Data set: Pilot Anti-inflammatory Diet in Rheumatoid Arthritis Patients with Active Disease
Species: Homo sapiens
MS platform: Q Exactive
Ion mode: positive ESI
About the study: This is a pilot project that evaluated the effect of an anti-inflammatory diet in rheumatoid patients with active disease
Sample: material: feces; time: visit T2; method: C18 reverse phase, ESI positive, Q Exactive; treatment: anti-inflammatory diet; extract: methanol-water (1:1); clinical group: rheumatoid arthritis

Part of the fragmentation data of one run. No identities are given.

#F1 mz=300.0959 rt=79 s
300.0956 100
86.0971 10
70.0658 10
84.0813 7
72.0816 4
138.1304 3
110.9104 3
58.9756 3

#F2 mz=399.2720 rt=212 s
399.2725 100
337.2710 11
126.0914 9
83.0863 9
86.0972 6
55.0550 6
124.0759 6
93.0703 5
95.0859 5
107.9972 4
70.0659 4
197.1308 4
107.8753 4
73.9236 4

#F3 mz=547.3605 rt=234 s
547.3654 100
422.2433 15
126.0920 13
298.1687 10
529.3473 10
83.0863 10
309.2166 9
255.1505 9
406.2153 8
180.1024 7
309.2488 6
315.6960 6
297.1604 6
86.0970 5

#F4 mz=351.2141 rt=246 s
351.2149 100
333.2037 21
309.2401 11
83.0864 9
206.8406 8
309.2107 8
95.0862 7
126.0925 6
133.9072 5

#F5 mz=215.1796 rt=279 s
215.1795 100
133.1014 14
119.0857 13
95.0860 13
159.1170 11
145.1009 9
173.1318 8
105.0704 8
107.0863 8
131.0854 7
187.1474 7
93.0706 7
121.1019 7
70.0662 6

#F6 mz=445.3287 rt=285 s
445.3308 100
427.2852 11
149.0968 10
189.1277 8
95.0857 6
253.1965 6
360.8617 4
147.1178 4
243.2815 4
370.1796 4
380.7415 4
198.9222 4
98.9846 4
81.0706 4

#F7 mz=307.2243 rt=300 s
307.2240 100
182.1181 13
109.1018 9
95.0864 8
270.9691 8
81.0702 7
81.0063 7
147.1173 7
87.0323 6
107.0855 6

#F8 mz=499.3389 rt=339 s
499.3368 100
124.0399 22
88.9628 12
89.0339 11

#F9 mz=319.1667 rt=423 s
319.1672 100
309.2437 7
309.2747 6
218.8834 5
151.1240 5
